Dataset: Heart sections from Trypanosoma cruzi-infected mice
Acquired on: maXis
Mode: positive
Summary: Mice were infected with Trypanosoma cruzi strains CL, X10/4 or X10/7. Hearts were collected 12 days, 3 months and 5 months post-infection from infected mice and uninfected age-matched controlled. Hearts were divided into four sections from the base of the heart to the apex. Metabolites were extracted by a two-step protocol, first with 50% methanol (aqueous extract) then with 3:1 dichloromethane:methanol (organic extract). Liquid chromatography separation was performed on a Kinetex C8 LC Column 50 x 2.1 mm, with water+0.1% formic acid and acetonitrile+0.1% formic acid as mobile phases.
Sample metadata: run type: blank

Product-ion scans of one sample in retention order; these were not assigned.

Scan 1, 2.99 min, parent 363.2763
75.0278 Th, 49; 93.0396 Th, 61; 121.0178 Th, 112; 137.0107 Th, 130; 139.0273 Th, 57; 140.9951 Th, 47; 153.0041 Th, 157; 155.0201 Th, 482; 157.0006 Th, 50; 171.0161 Th, 999; 172.0146 Th, 37; 173.0106 Th, 40; 173.0339 Th, 31; 175.0025 Th, 41

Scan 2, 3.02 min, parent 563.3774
83.0481 Th, 103; 91.0601 Th, 94; 95.0866 Th, 106; 97.1035 Th, 115; 117.9730 Th, 97; 131.0850 Th, 172; 146.0703 Th, 94; 149.0157 Th, 91; 153.0608 Th, 100; 184.0746 Th, 162; 220.9072 Th, 115; 224.0999 Th, 84; 249.0483 Th, 78; 252.9683 Th, 91; 259.9114 Th, 78; 263.0053 Th, 97; 263.8011 Th, 91; 289.0529 Th, 91; 297.1014 Th, 84; 299.8182 Th, 91; 300.8703 Th, 94; 310.8117 Th, 87; 322.2922 Th, 106; 325.8766 Th, 81; 329.9704 Th, 91; 335.0920 Th, 144; 349.8711 Th, 94; 390.2604 Th, 84; 393.2921 Th, 100; 424.1871 Th, 81; 428.2284 Th, 87; 524.9919 Th, 97; 534.3275 Th, 84; 535.7399 Th, 94; 561.3610 Th, 490; 563.3790 Th, 999

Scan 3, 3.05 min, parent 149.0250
113.4968 Th, 201; 121.0465 Th, 128; 123.9633 Th, 50; 149.0269 Th, 999

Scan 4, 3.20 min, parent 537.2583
78.0367 Th, 33; 80.0518 Th, 128; 83.0490 Th, 45; 85.0308 Th, 46; 91.0551 Th, 81; 96.0454 Th, 39; 107.0874 Th, 327; 108.0879 Th, 31; 119.0636 Th, 45; 119.0877 Th, 578; 120.0896 Th, 62; 123.0569 Th, 999; 124.0585 Th, 91; 135.0818 Th, 82; 281.1398 Th, 31; 415.2131 Th, 58

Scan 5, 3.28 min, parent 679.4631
81.0361 Th, 96; 84.0836 Th, 139; 86.1021 Th, 174; 90.9491 Th, 87; 110.0712 Th, 143; 123.0200 Th, 58; 124.9998 Th, 81; 132.0068 Th, 67; 140.0869 Th, 71; 153.0123 Th, 56; 190.0244 Th, 69; 200.1493 Th, 137; 203.1490 Th, 69; 219.9959 Th, 71; 233.0594 Th, 75; 233.1735 Th, 62; 234.9659 Th, 73; 238.1324 Th, 56; 243.1393 Th, 62; 252.8976 Th, 75; 254.1093 Th, 79; 255.0886 Th, 73; 342.1840 Th, 69; 388.7666 Th, 69; 407.7570 Th, 69; 413.2541 Th, 60; 426.1714 Th, 85; 469.9903 Th, 58; 479.7759 Th, 67; 504.6704 Th, 62; 579.2106 Th, 96; 586.8513 Th, 108; 603.1713 Th, 98; 637.2867 Th, 60; 668.1197 Th, 62; 679.4601 Th, 999

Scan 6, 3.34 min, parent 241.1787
110.9772 Th, 74; 132.9590 Th, 95; 137.9618 Th, 98; 146.9984 Th, 85; 147.0652 Th, 113; 149.1686 Th, 72; 156.0773 Th, 72; 172.9920 Th, 103; 187.9230 Th, 64; 207.9194 Th, 90; 239.2442 Th, 72; 241.1804 Th, 999

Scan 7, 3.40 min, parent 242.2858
74.9409 Th, 63; 83.0872 Th, 35; 113.0145 Th, 58; 137.1007 Th, 73; 156.8936 Th, 46; 174.9922 Th, 46; 187.9884 Th, 46; 242.2892 Th, 999

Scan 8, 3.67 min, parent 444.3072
83.0840 Th, 71; 98.9862 Th, 323; 100.9527 Th, 43; 104.8606 Th, 121; 115.0501 Th, 76; 120.0514 Th, 88; 125.0014 Th, 104; 135.1230 Th, 116; 149.0253 Th, 78; 175.9872 Th, 50; 183.9909 Th, 71; 196.1041 Th, 90; 199.0748 Th, 159; 220.7473 Th, 43; 235.8722 Th, 47; 239.9292 Th, 50; 241.9769 Th, 47; 254.9090 Th, 57; 288.9240 Th, 52; 299.1683 Th, 102; 300.1701 Th, 95; 311.7992 Th, 50; 321.8818 Th, 40; 324.0732 Th, 52; 327.8281 Th, 93; 335.0163 Th, 69; 379.3862 Th, 66; 383.0253 Th, 81; 386.3058 Th, 66; 387.7647 Th, 43; 399.2513 Th, 999; 399.9803 Th, 97; 400.2496 Th, 66; 413.7657 Th, 62; 441.2700 Th, 64

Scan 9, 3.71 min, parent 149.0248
93.0375 Th, 154; 105.0393 Th, 17; 111.0550 Th, 50; 121.0361 Th, 475; 121.0764 Th, 106; 126.9724 Th, 44; 127.9766 Th, 47; 133.0775 Th, 47; 149.0254 Th, 999

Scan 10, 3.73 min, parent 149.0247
93.0343 Th, 104; 111.0417 Th, 96; 113.0473 Th, 38; 120.9442 Th, 48; 120.9978 Th, 55; 121.0349 Th, 852; 138.9798 Th, 30; 149.0252 Th, 999

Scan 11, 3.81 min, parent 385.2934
81.0731 Th, 119; 83.0869 Th, 119; 91.0597 Th, 190; 105.0688 Th, 157; 110.9591 Th, 186; 131.0905 Th, 161; 132.0678 Th, 123; 137.0106 Th, 174; 149.9817 Th, 97; 150.9868 Th, 161; 171.0150 Th, 144; 172.0196 Th, 152; 172.9673 Th, 144; 184.0754 Th, 135; 185.0818 Th, 127; 195.0671 Th, 119; 225.8979 Th, 224; 226.9039 Th, 85; 227.0267 Th, 140; 255.9064 Th, 169; 273.2194 Th, 178; 290.0145 Th, 97; 297.8659 Th, 114; 382.3434 Th, 119; 383.1716 Th, 72; 385.2957 Th, 999

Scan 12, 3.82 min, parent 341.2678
96.0203 Th, 124; 131.9697 Th, 109; 134.9932 Th, 94; 139.0138 Th, 124; 143.9620 Th, 106; 146.9980 Th, 117; 156.0488 Th, 87; 192.0919 Th, 140; 193.0015 Th, 136; 200.9234 Th, 87; 223.8864 Th, 140; 227.0887 Th, 121; 227.8800 Th, 83; 232.8899 Th, 143; 277.8192 Th, 106; 302.8264 Th, 94; 309.0614 Th, 45; 324.1944 Th, 113; 325.2088 Th, 102; 327.0395 Th, 49; 338.7853 Th, 64; 341.2706 Th, 999

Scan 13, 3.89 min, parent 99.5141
74.9382 Th, 999; 87.0095 Th, 749; 88.0052 Th, 633; 92.9491 Th, 383; 97.0100 Th, 233

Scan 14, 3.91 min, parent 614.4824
89.0613 Th, 538; 97.0008 Th, 200; 117.9622 Th, 369; 123.0573 Th, 261; 133.0861 Th, 999; 135.0029 Th, 215; 136.0645 Th, 315; 147.0123 Th, 215; 163.0160 Th, 261; 170.9633 Th, 254; 176.9980 Th, 277; 177.1054 Th, 184; 178.9819 Th, 223; 215.0662 Th, 284; 228.0125 Th, 238; 244.0539 Th, 261; 252.0287 Th, 223; 264.2491 Th, 238; 277.0895 Th, 261; 285.9776 Th, 453; 344.9455 Th, 269; 361.8203 Th, 215; 367.0071 Th, 215; 368.0777 Th, 338; 374.9617 Th, 300; 409.7419 Th, 207; 436.9100 Th, 330; 469.0135 Th, 223; 488.1452 Th, 307; 496.8103 Th, 230; 499.0804 Th, 254; 499.1508 Th, 407; 506.9267 Th, 200; 523.1590 Th, 277; 556.7372 Th, 261; 605.8049 Th, 223

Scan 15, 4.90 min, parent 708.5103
86.0626 Th, 94; 87.0461 Th, 89; 91.0569 Th, 154; 110.0627 Th, 107; 121.0981 Th, 207; 123.0565 Th, 97; 124.9967 Th, 149; 125.0160 Th, 118; 147.1098 Th, 99; 184.0520 Th, 128; 184.0850 Th, 180; 251.0498 Th, 199; 265.0587 Th, 125; 279.0525 Th, 89; 298.8574 Th, 89; 307.1093 Th, 128; 327.0780 Th, 826; 328.0821 Th, 154; 363.1646 Th, 81; 383.1395 Th, 858; 384.1493 Th, 235; 424.9779 Th, 92; 439.2029 Th, 622; 440.1165 Th, 128; 440.2046 Th, 238; 495.2643 Th, 999; 496.2695 Th, 343; 551.3270 Th, 410; 552.3251 Th, 243; 560.8989 Th, 99; 607.3870 Th, 311; 608.3899 Th, 230; 627.3076 Th, 94; 663.4559 Th, 356; 664.4500 Th, 201; 665.4597 Th, 99

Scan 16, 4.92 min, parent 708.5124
86.1001 Th, 154; 91.0564 Th, 50; 123.0542 Th, 56; 147.1193 Th, 155; 161.1319 Th, 60; 184.0775 Th, 235; 207.8960 Th, 50; 213.0210 Th, 50; 229.0026 Th, 53; 248.9891 Th, 61; 251.0502 Th, 486; 252.0507 Th, 52; 307.1086 Th, 125; 327.0459 Th, 78; 327.0801 Th, 999; 328.0804 Th, 248; 329.0968 Th, 72; 342.0926 Th, 53; 383.1426 Th, 872; 384.1409 Th, 133; 421.0253 Th, 61; 439.2044 Th, 682; 440.2019 Th, 78; 440.2280 Th, 102; 479.3383 Th, 52; 495.2657 Th, 833; 496.2747 Th, 372; 551.3271 Th, 652; 552.3339 Th, 256; 552.7323 Th, 53; 607.3965 Th, 230; 608.3968 Th, 260; 663.4610 Th, 241; 664.4550 Th, 195; 665.4601 Th, 56; 705.8196 Th, 64

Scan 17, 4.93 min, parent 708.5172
86.0903 Th, 57; 86.1049 Th, 94; 91.0546 Th, 136; 147.1215 Th, 53; 147.9918 Th, 57; 153.0589 Th, 59; 159.0256 Th, 64; 178.9900 Th, 53; 184.0760 Th, 301; 251.0455 Th, 237; 295.1014 Th, 54; 307.1129 Th, 64; 327.0793 Th, 896; 328.0849 Th, 189; 371.2386 Th, 53; 383.1428 Th, 749; 384.1461 Th, 158; 391.8643 Th, 61; 439.2041 Th, 797; 440.2077 Th, 173; 442.2176 Th, 53; 495.1261 Th, 62; 495.2675 Th, 999; 496.2803 Th, 251; 497.2920 Th, 104; 498.2771 Th, 56; 551.3339 Th, 475; 552.3367 Th, 191; 554.3327 Th, 74; 607.3950 Th, 227; 608.4003 Th, 80; 663.4472 Th, 378; 664.4587 Th, 79; 704.5858 Th, 54; 705.3763 Th, 66; 705.4650 Th, 100

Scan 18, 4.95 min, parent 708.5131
87.0431 Th, 40; 91.0582 Th, 43; 99.0824 Th, 43; 125.0019 Th, 189; 147.1207 Th, 79; 148.1179 Th, 39; 158.9611 Th, 47; 159.1239 Th, 64; 160.9152 Th, 44; 179.0029 Th, 40; 184.0739 Th, 204; 185.8931 Th, 49; 214.9884 Th, 39; 251.0507 Th, 208; 307.1115 Th, 157; 327.0804 Th, 786; 328.0863 Th, 147; 347.2106 Th, 40; 363.1639 Th, 58; 383.1386 Th, 602; 383.9085 Th, 39; 384.1386 Th, 173; 405.8412 Th, 46; 439.2058 Th, 618; 440.2049 Th, 56; 495.2658 Th, 999; 496.2676 Th, 254; 551.3290 Th, 472; 552.2351 Th, 39; 552.3216 Th, 58; 607.3948 Th, 292; 608.4024 Th, 105; 663.4527 Th, 156; 664.4553 Th, 62; 689.4711 Th, 39; 705.4428 Th, 46

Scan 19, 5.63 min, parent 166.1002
83.0620 Th, 189; 106.0674 Th, 66; 107.0607 Th, 96; 120.0833 Th, 101; 124.0875 Th, 999; 125.0857 Th, 85; 126.0187 Th, 63; 148.0842 Th, 93; 166.1007 Th, 123

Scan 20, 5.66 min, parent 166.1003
80.0535 Th, 67; 83.0622 Th, 532; 84.0470 Th, 36; 97.0759 Th, 46; 103.0570 Th, 51; 107.0605 Th, 116; 108.0484 Th, 30; 108.0620 Th, 39; 109.0753 Th, 50; 120.0817 Th, 97; 123.0910 Th, 138; 124.0882 Th, 999; 125.0702 Th, 61; 125.0864 Th, 80; 136.1031 Th, 50; 137.1074 Th, 40; 138.1144 Th, 49; 148.0881 Th, 98; 149.0837 Th, 39; 166.0988 Th, 70

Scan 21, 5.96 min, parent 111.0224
74.9392 Th, 55; 88.0060 Th, 102; 90.9669 Th, 50; 92.9487 Th, 50; 97.0113 Th, 724; 98.0093 Th, 38; 99.0089 Th, 50; 101.9536 Th, 33; 106.0165 Th, 999; 107.0163 Th, 133

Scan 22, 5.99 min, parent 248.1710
79.0309 Th, 43; 83.0618 Th, 105; 107.0631 Th, 62; 124.0874 Th, 999; 148.0892 Th, 210; 165.1154 Th, 67; 166.1228 Th, 35; 174.0918 Th, 43; 204.1152 Th, 42; 205.1512 Th, 59; 218.1664 Th, 43

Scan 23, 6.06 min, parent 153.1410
88.9364 Th, 60; 96.0815 Th, 64; 107.0620 Th, 53; 124.0903 Th, 66; 125.1116 Th, 117; 136.0864 Th, 37; 153.1397 Th, 999

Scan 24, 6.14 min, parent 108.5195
74.9337 Th, 86; 83.0624 Th, 76; 84.0047 Th, 167; 92.9479 Th, 124; 97.0134 Th, 473; 106.0165 Th, 999

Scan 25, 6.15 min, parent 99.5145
92.9492 Th, 94; 94.5078 Th, 170; 95.5082 Th, 152; 97.0109 Th, 999

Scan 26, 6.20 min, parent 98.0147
84.0047 Th, 999; 87.0081 Th, 314; 88.0062 Th, 541; 89.9533 Th, 134; 92.9493 Th, 293; 93.0087 Th, 407; 95.0161 Th, 211

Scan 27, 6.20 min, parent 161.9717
74.9389 Th, 93; 75.9377 Th, 83; 91.9650 Th, 88; 92.9482 Th, 132; 93.9550 Th, 57; 94.9527 Th, 90; 96.9432 Th, 237; 102.9562 Th, 93; 115.9628 Th, 206; 116.9727 Th, 999; 117.9796 Th, 204; 118.9751 Th, 150; 119.9780 Th, 103; 120.9452 Th, 59; 120.9687 Th, 54; 121.9716 Th, 85; 126.9698 Th, 88; 131.9578 Th, 116; 137.9751 Th, 95; 150.0645 Th, 114; 153.8892 Th, 93; 160.0859 Th, 70

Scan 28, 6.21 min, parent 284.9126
74.9398 Th, 402; 76.9401 Th, 96; 92.9491 Th, 999; 94.9429 Th, 104; 102.9430 Th, 148; 110.9628 Th, 159; 115.9655 Th, 290; 116.9723 Th, 419; 117.9648 Th, 101; 118.9695 Th, 90; 126.9694 Th, 79; 131.0255 Th, 104; 131.9758 Th, 118; 133.0898 Th, 96; 133.9770 Th, 271; 147.1225 Th, 134; 192.8758 Th, 142; 201.1035 Th, 99; 210.8873 Th, 402; 217.8943 Th, 77; 220.8758 Th, 200; 227.9787 Th, 71; 228.8939 Th, 564; 233.8592 Th, 79; 233.9026 Th, 224; 238.8815 Th, 93; 239.8808 Th, 82; 240.8703 Th, 77; 244.9102 Th, 77; 246.9016 Th, 331; 248.8985 Th, 118; 251.9149 Th, 74; 256.8934 Th, 129; 261.8867 Th, 68; 261.9060 Th, 74; 263.8910 Th, 68

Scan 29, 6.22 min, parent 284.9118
74.9396 Th, 682; 91.0579 Th, 181; 92.9491 Th, 999; 94.9455 Th, 167; 102.9437 Th, 136; 103.0571 Th, 163; 110.9589 Th, 434; 112.9585 Th, 203; 115.9650 Th, 488; 116.9727 Th, 759; 128.9691 Th, 149; 133.9782 Th, 149; 142.9831 Th, 181; 150.9666 Th, 181; 192.8742 Th, 131; 205.9410 Th, 145; 208.8815 Th, 344; 210.8860 Th, 633; 212.8870 Th, 230; 216.0241 Th, 172; 220.8680 Th, 181; 221.8718 Th, 140; 226.8895 Th, 208; 227.8980 Th, 140; 228.8589 Th, 221; 228.8982 Th, 692; 230.8945 Th, 140; 231.8970 Th, 167; 233.9015 Th, 285; 238.8756 Th, 416; 246.9086 Th, 389; 247.9076 Th, 199; 248.1703 Th, 145; 256.8878 Th, 371; 260.9096 Th, 131; 264.8412 Th, 140

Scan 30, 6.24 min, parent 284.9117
74.9393 Th, 271; 90.9486 Th, 95; 92.9473 Th, 899; 94.9461 Th, 218; 101.9699 Th, 100; 104.9430 Th, 98; 110.0307 Th, 100; 110.9593 Th, 100; 115.9669 Th, 614; 116.9729 Th, 466; 117.9615 Th, 98; 120.9633 Th, 140; 132.9578 Th, 98; 133.9768 Th, 279; 156.8938 Th, 92; 168.1455 Th, 98; 187.9962 Th, 100; 190.9323 Th, 98; 202.8704 Th, 103; 210.8844 Th, 128; 211.8878 Th, 142; 212.8841 Th, 212; 215.8930 Th, 215; 228.8934 Th, 999; 230.8934 Th, 165; 231.8605 Th, 103; 231.8902 Th, 95; 233.9040 Th, 276; 238.8828 Th, 92; 246.9051 Th, 572; 251.9158 Th, 170; 256.8905 Th, 148; 261.8951 Th, 167; 267.0419 Th, 126; 269.1160 Th, 98; 279.9088 Th, 120

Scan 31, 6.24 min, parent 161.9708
74.9395 Th, 190; 76.9558 Th, 103; 78.9304 Th, 95; 91.9690 Th, 159; 93.9578 Th, 202; 96.9418 Th, 143; 97.0109 Th, 115; 101.9502 Th, 99; 102.9593 Th, 115; 116.9733 Th, 999; 117.0362 Th, 48; 117.9606 Th, 107; 117.9810 Th, 87; 119.9567 Th, 170; 126.9667 Th, 95; 133.9756 Th, 377; 137.9622 Th, 103; 150.9505 Th, 174

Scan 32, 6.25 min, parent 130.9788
85.0109 Th, 130; 85.0424 Th, 181; 86.1012 Th, 117; 88.0075 Th, 79; 89.9129 Th, 57; 89.9509 Th, 105; 90.9475 Th, 67; 91.9642 Th, 200; 93.0094 Th, 155; 94.0141 Th, 263; 95.9536 Th, 124; 96.9048 Th, 133; 97.0118 Th, 999; 97.0897 Th, 48; 98.0097 Th, 136; 104.0956 Th, 63; 106.0164 Th, 767; 106.9647 Th, 86; 107.0146 Th, 225; 107.9193 Th, 130; 109.9640 Th, 235; 115.9536 Th, 136; 116.9730 Th, 212; 117.9573 Th, 86; 118.9718 Th, 114; 119.9612 Th, 76; 121.9656 Th, 86; 122.9469 Th, 98; 126.9712 Th, 92; 127.9687 Th, 44

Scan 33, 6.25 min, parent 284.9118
74.9383 Th, 572; 76.9332 Th, 220; 90.9512 Th, 132; 91.9506 Th, 154; 92.9510 Th, 880; 102.9551 Th, 246; 110.9587 Th, 577; 115.9646 Th, 854; 116.9719 Th, 352; 117.0767 Th, 158; 120.9626 Th, 167; 128.9749 Th, 176; 133.9742 Th, 779; 134.9585 Th, 132; 135.9967 Th, 207; 148.9591 Th, 136; 151.9845 Th, 312; 178.8873 Th, 158; 190.8777 Th, 145; 192.8743 Th, 379; 193.8659 Th, 141; 209.8837 Th, 198; 210.8838 Th, 559; 215.8884 Th, 185; 217.8901 Th, 141; 218.1028 Th, 154; 220.8731 Th, 216; 226.8980 Th, 198; 228.8934 Th, 999; 229.8929 Th, 299; 230.8887 Th, 154; 233.9019 Th, 409; 242.9225 Th, 150; 246.9090 Th, 528; 251.9172 Th, 216; 256.8879 Th, 295

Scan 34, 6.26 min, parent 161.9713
92.9500 Th, 97; 94.9439 Th, 73; 95.9495 Th, 100; 96.9387 Th, 59; 102.9574 Th, 62; 103.9514 Th, 38; 116.9724 Th, 999; 117.9792 Th, 70; 120.9625 Th, 70; 126.9679 Th, 50; 132.9025 Th, 67; 133.9528 Th, 114; 139.9885 Th, 82; 142.9651 Th, 67; 148.9597 Th, 64; 159.9979 Th, 103

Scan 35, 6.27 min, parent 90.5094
84.5013 Th, 999

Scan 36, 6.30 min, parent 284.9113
74.9391 Th, 583; 81.0723 Th, 171; 84.0803 Th, 122; 90.9488 Th, 485; 92.9495 Th, 999; 93.9515 Th, 200; 94.9421 Th, 163; 108.9588 Th, 269; 110.9608 Th, 253; 115.9639 Th, 204; 116.9719 Th, 220; 119.0583 Th, 135; 126.9703 Th, 118; 133.9772 Th, 599; 135.9831 Th, 159; 149.0942 Th, 175; 169.9007 Th, 155; 177.9814 Th, 139; 190.8716 Th, 171; 194.8669 Th, 126; 208.8843 Th, 660; 209.8888 Th, 118; 210.8511 Th, 135; 210.8836 Th, 212; 212.8835 Th, 147; 224.8820 Th, 184; 226.8961 Th, 363; 227.8994 Th, 257; 228.8985 Th, 546; 230.8755 Th, 159; 232.8711 Th, 151; 233.9003 Th, 542; 238.8810 Th, 412; 246.9095 Th, 200; 261.8996 Th, 155; 262.9316 Th, 155

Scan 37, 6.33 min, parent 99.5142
74.9405 Th, 476; 79.0002 Th, 64; 87.0042 Th, 261; 88.0055 Th, 221; 90.9483 Th, 74; 91.9504 Th, 134; 92.9515 Th, 141; 96.0092 Th, 258; 97.0105 Th, 999

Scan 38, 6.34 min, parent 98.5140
74.9374 Th, 191; 84.0034 Th, 186; 87.0061 Th, 999; 88.0215 Th, 74; 90.9486 Th, 186; 93.0081 Th, 489; 96.0101 Th, 797

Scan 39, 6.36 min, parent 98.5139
74.9402 Th, 171; 84.0062 Th, 243; 87.0049 Th, 497; 90.9502 Th, 823; 93.0100 Th, 787; 96.0121 Th, 471; 97.0113 Th, 999

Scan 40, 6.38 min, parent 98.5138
74.9980 Th, 177; 84.0083 Th, 375; 87.0055 Th, 708; 90.9489 Th, 350; 93.0100 Th, 278; 96.0121 Th, 999; 96.1289 Th, 46; 97.0121 Th, 426
